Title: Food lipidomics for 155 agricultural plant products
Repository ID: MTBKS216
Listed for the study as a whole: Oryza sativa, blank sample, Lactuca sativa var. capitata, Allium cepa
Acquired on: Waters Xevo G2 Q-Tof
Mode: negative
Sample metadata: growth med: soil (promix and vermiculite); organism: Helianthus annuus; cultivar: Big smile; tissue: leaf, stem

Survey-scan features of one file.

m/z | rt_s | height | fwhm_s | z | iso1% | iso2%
615.5423 | 382 | 2.2e2 | 2 | - | - | -
106.0430 | 382 | 1.9e2 | 6 | - | - | -
187.9448 | 382 | 1.7e2 | 6 | - | - | -
773.6488 | 382 | 2.3e2 | 2 | - | - | -
1106.6852 | 382 | 2.3e2 | 6 | - | - | -
1069.7501 | 383 | 5.9e2 | 4 | - | - | -
756.6684 | 383 | 5.6e2 | 4 | - | - | -
842.5881 | 383 | 2.6e2 | 3 | - | - | -
739.6761 | 383 | 2.6e2 | 1 | - | - | -
142.8814 | 383 | 2.4e2 | 1 | - | - | -
101.9329 | 383 | 2.4e2 | 2 | - | - | -
106.0371 | 383 | 1.9e2 | 3 | - | - | -
563.5144 | 383 | 2.1e2 | 3 | - | - | -
670.4510 | 383 | 1.8e2 | 1 | - | - | -
1083.7630 | 383 | 1.6e2 | 5 | - | - | -
180.8392 | 383 | 7.0e2 | 24 | - | - | -
698.4845 | 383 | 3.0e2 | 4 | - | - | -
928.7313 | 383 | 2.8e2 | 4 | - | - | -
951.5060 | 383 | 2.4e2 | 3 | - | - | -
803.5795 | 383 | 2.1e2 | 2 | - | - | -
800.5495 | 383 | 1.6e2 | 2 | - | - | -
1073.7561 | 383 | 3.7e2 | 3 | - | - | -
769.6640 | 383 | 2.7e2 | 2 | - | - | -
793.4302 | 384 | 4.4e2 | 3 | - | - | -
673.4634 | 384 | 2.6e2 | 5 | - | - | -
1041.7439 | 384 | 2.2e2 | 3 | - | - | -
694.4593 | 384 | 5.7e2 | 4 | - | - | -
699.4879 | 384 | 2.3e2 | 4 | - | - | -
730.6268 | 384 | 2.1e2 | 2 | - | - | -
523.5018 | 384 | 1.7e2 | 3 | - | - | -
728.6359 | 385 | 5.4e2 | 4 | - | - | -
1074.7498 | 385 | 3.6e2 | 4 | - | - | -
853.6392 | 385 | 2.3e2 | 6 | 1 | 40 | -
852.6341 | 385 | 2.0e2 | 3 | - | - | -
1068.7508 | 386 | 5.5e2 | 5 | - | - | -
1441.9174 | 387 | 6.6e2 | 5 | - | - | -
755.6518 | 387 | 5.4e2 | 3 | - | - | -
871.6229 | 387 | 5.2e2 | 4 | 1 | 31 | -
697.4875 | 387 | 3.8e2 | 5 | - | - | -
134.0343 | 387 | 1.9e2 | 3 | - | - | -
485.2763 | 387 | 1.9e2 | 5 | - | - | -
1105.6721 | 387 | 1.6e2 | 3 | - | - | -
322.7148 | 387 | 3.2e2 | 5 | - | - | -
698.4769 | 388 | 3.3e2 | 1 | - | - | -
1069.7574 | 388 | 3.2e2 | 2 | - | - | -
157.9302 | 388 | 2.5e2 | 2 | - | - | -
873.6834 | 388 | 2.8e2 | 6 | - | - | -
127.0466 | 388 | 2.0e2 | 3 | - | - | -
517.4602 | 388 | 4.4e2 | 3 | - | - | -
670.4477 | 388 | 3.6e2 | 2 | - | - | -
125.0400 | 388 | 1.6e2 | 3 | - | - | -
697.4744 | 388 | 7.1e2 | 3 | - | - | -
937.5388 | 388 | 3.9e2 | 2 | - | - | -
136.0530 | 388 | 1.8e2 | 4 | - | - | -
939.5420 | 388 | 1.8e2 | 3 | - | - | -
144.8794 | 389 | 2.5e2 | 8 | - | - | -
142.8806 | 389 | 1.9e2 | 3 | - | - | -
197.8099 | 389 | 5.0e2 | 1 | - | - | -
696.4770 | 389 | 4.0e2 | 5 | - | - | -
868.6050 | 389 | 3.3e2 | 2 | - | - | -
1032.7845 | 389 | 7.7e2 | 6 | - | - | -
938.5422 | 389 | 6.3e2 | 5 | - | - | -
765.5982 | 389 | 2.2e2 | 2 | - | - | -
121.0381 | 389 | 3.0e2 | 2 | - | - | -
826.5399 | 389 | 2.3e2 | 2 | - | - | -
802.5619 | 389 | 1.8e2 | 3 | - | - | -
1130.7560 | 389 | 1.6e2 | 2 | - | - | -
871.6333 | 390 | 4.8e2 | 6 | - | - | -
793.4669 | 390 | 2.6e2 | 2 | - | - | -
123.0548 | 390 | 2.6e2 | 8 | - | - | -
916.6921 | 390 | 2.2e2 | 2 | - | - | -
1033.7763 | 390 | 5.2e2 | 4 | - | - | -
873.6777 | 390 | 4.3e2 | 3 | 1 | 63 | -
670.4587 | 390 | 3.7e2 | 4 | - | - | -
547.5468 | 390 | 1.6e2 | 2 | - | - | -
1442.9209 | 390 | 6.1e2 | 11 | - | - | -
533.4898 | 390 | 2.6e2 | 1 | - | - | -
176.8411 | 390 | 7.5e2 | 4 | - | - | -
694.4519 | 390 | 4.9e2 | 2 | - | - | -
872.6306 | 390 | 3.0e2 | 2 | - | - | -
134.8958 | 390 | 2.7e2 | 1 | - | - | -
928.6954 | 390 | 2.6e2 | 4 | - | - | -
106.0408 | 390 | 1.9e2 | 4 | - | - | -
904.6570 | 390 | 1.7e2 | 2 | - | - | -
755.6363 | 390 | 1.6e2 | 1 | - | - | -
886.6929 | 391 | 3.0e2 | 2 | - | - | -
869.6054 | 391 | 2.9e2 | 3 | - | - | -
673.4721 | 391 | 3.1e2 | 4 | - | - | -
952.5125 | 391 | 1.8e2 | 5 | - | - | -
884.6428 | 391 | 2.7e2 | 5 | - | - | -
855.6739 | 392 | 5.3e2 | 3 | - | - | -
791.4169 | 392 | 2.6e2 | 4 | - | - | -
828.6290 | 392 | 1.7e2 | 2 | - | - | -
1441.9163 | 393 | 5.6e2 | 4 | - | - | -
643.4663 | 393 | 3.4e2 | 2 | - | - | -
629.5304 | 393 | 4.0e2 | 3 | - | - | -
928.7113 | 393 | 3.8e2 | 2 | - | - | -
582.4731 | 393 | 2.6e2 | 5 | - | - | -
630.5104 | 394 | 3.4e2 | 5 | - | - | -
694.4411 | 394 | 3.1e2 | 7 | - | - | -
694.4522 | 394 | 5.0e2 | 10 | - | - | -
465.4682 | 394 | 4.3e2 | 3 | - | - | -
613.4791 | 394 | 3.0e2 | 3 | - | - | -
931.6958 | 394 | 2.1e2 | 4 | - | - | -
929.6917 | 394 | 1.7e2 | 5 | - | - | -
581.4699 | 395 | 5.6e2 | 5 | - | - | -
1093.9891 | 395 | 4.9e2 | 2 | - | - | -
588.5063 | 395 | 3.1e2 | 5 | - | - | -
583.4641 | 395 | 3.4e2 | 5 | - | - | -
1032.7765 | 396 | 3.0e2 | 4 | - | - | -
1059.7777 | 396 | 2.4e2 | 5 | - | - | -
1058.7899 | 396 | 2.3e2 | 3 | - | - | -
669.4422 | 397 | 6.4e2 | 8 | - | - | -
937.5364 | 397 | 4.5e2 | 6 | - | - | -
517.4697 | 397 | 2.1e2 | 5 | - | - | -
195.8096 | 399 | 2.9e2 | 6 | - | - | -
697.4809 | 399 | 5.0e2 | 4 | - | - | -
939.5178 | 399 | 4.3e2 | 4 | - | - | -
782.6897 | 400 | 3.4e2 | 3 | - | - | -
197.8091 | 400 | 2.2e2 | 3 | - | - | -
517.4506 | 400 | 2.1e2 | 2 | - | - | -
937.5226 | 400 | 5.3e2 | 3 | - | - | -
106.0395 | 400 | 3.3e2 | 3 | - | - | -
1441.9008 | 400 | 2.8e2 | 2 | - | - | -
783.6984 | 400 | 3.1e2 | 3 | - | - | -
772.6536 | 401 | 4.5e2 | 5 | - | - | -
1466.9332 | 401 | 2.2e2 | 2 | - | - | -
773.6733 | 401 | 1.8e2 | 3 | - | - | -
485.2786 | 401 | 1.7e2 | 4 | - | - | -
914.6999 | 401 | 4.4e2 | 2 | - | - | -
691.4335 | 401 | 3.0e2 | 2 | - | - | -
187.9438 | 401 | 2.4e2 | 10 | - | - | -
123.0556 | 401 | 1.6e2 | 2 | - | - | -
669.4491 | 401 | 7.2e2 | 2 | - | - | -
1466.9107 | 401 | 4.1e2 | 3 | - | - | -
604.5682 | 401 | 3.0e2 | 1 | - | - | -
136.0503 | 401 | 3.0e2 | 3 | - | - | -
800.5499 | 401 | 2.0e2 | 2 | - | - | -
159.9746 | 401 | 1.8e2 | 2 | - | - | -
938.5257 | 402 | 3.2e2 | 2 | - | - | -
1007.7763 | 402 | 6.6e2 | 5 | 1 | 71 | -
937.5432 | 402 | 4.1e2 | 2 | - | - | -
123.0523 | 402 | 2.7e2 | 2 | - | - | -
395.3481 | 402 | 1.7e2 | 2 | - | - | -
322.7123 | 402 | 3.5e2 | 2 | - | - | -
962.7462 | 402 | 1.6e2 | 2 | - | - | -
1465.9090 | 403 | 1.8e2 | 3 | - | - | -
938.5324 | 403 | 6.3e2 | 1 | - | - | -
1446.9297 | 403 | 2.6e2 | 6 | - | - | -
699.4797 | 403 | 1.8e2 | 2 | - | - | -
672.4679 | 403 | 6.3e2 | 18 | 1 | 69 | -
102.9299 | 403 | 3.0e2 | 2 | - | - | -
772.6631 | 403 | 1.7e2 | 2 | - | - | -
669.4534 | 404 | 6.6e2 | 3 | - | - | -
694.4368 | 404 | 4.4e2 | 3 | - | - | -
791.4119 | 404 | 2.4e2 | 1 | - | - | -
1466.8797 | 404 | 1.9e2 | 2 | - | - | -
1441.9283 | 404 | 4.3e2 | 2 | - | - | -
320.7151 | 404 | 2.6e2 | 3 | - | - | -
517.4636 | 404 | 3.1e2 | 2 | - | - | -
850.6126 | 404 | 2.7e2 | 1 | - | - | -
916.7031 | 404 | 1.7e2 | 5 | - | - | -
139.0086 | 405 | 2.3e2 | 2 | - | - | -
872.6335 | 405 | 1.7e2 | 2 | - | - | -
180.8363 | 405 | 6.5e2 | 2 | - | - | -
485.2848 | 405 | 2.4e2 | 1 | - | - | -
802.5463 | 405 | 1.7e2 | 2 | - | - | -
869.6097 | 405 | 1.5e2 | 3 | - | - | -
697.4840 | 405 | 5.0e2 | 5 | - | - | -
1442.8953 | 406 | 4.6e2 | 1 | - | - | -
884.6412 | 406 | 1.6e2 | 3 | - | - | -
705.4875 | 406 | 1.5e2 | 1 | - | - | -
1466.9175 | 406 | 2.2e2 | 2 | - | - | -
721.9558 | 406 | 2.2e2 | 2 | - | - | -
758.4670 | 406 | 1.8e2 | 2 | - | - | -
734.4514 | 406 | 1.7e2 | 2 | - | - | -
182.8366 | 406 | 1.6e2 | 3 | - | - | -
694.4497 | 406 | 5.4e2 | 5 | - | - | -
144.8819 | 406 | 3.7e2 | 4 | - | - | -
137.0329 | 406 | 1.7e2 | 2 | - | - | -
756.4513 | 407 | 3.3e2 | 2 | - | - | -
938.5314 | 407 | 3.3e2 | 4 | - | - | -
1420.9418 | 407 | 1.6e2 | 2 | - | - | -
842.6087 | 407 | 4.0e2 | 2 | - | - | -
157.9317 | 407 | 2.2e2 | 1 | - | - | -
106.0417 | 407 | 1.8e2 | 3 | - | - | -
670.4556 | 407 | 3.4e2 | 4 | - | - | -
914.6926 | 407 | 3.1e2 | 2 | - | - | -
793.4340 | 407 | 2.8e2 | 2 | - | - | -
699.4947 | 408 | 1.9e2 | 3 | - | - | -
137.0064 | 408 | 1.8e2 | 2 | - | - | -
1442.9145 | 408 | 3.2e2 | 3 | - | - | -
187.9375 | 408 | 2.2e2 | 2 | - | - | -
1131.7523 | 408 | 2.1e2 | 3 | - | - | -
669.4448 | 409 | 6.4e2 | 6 | - | - | -
1419.9058 | 409 | 2.0e2 | 2 | - | - | -
872.6205 | 409 | 2.2e2 | 3 | - | - | -
123.0564 | 409 | 2.5e2 | 2 | - | - | -
561.5245 | 410 | 3.4e2 | 2 | - | - | -
699.5015 | 410 | 2.8e2 | 1 | - | - | -
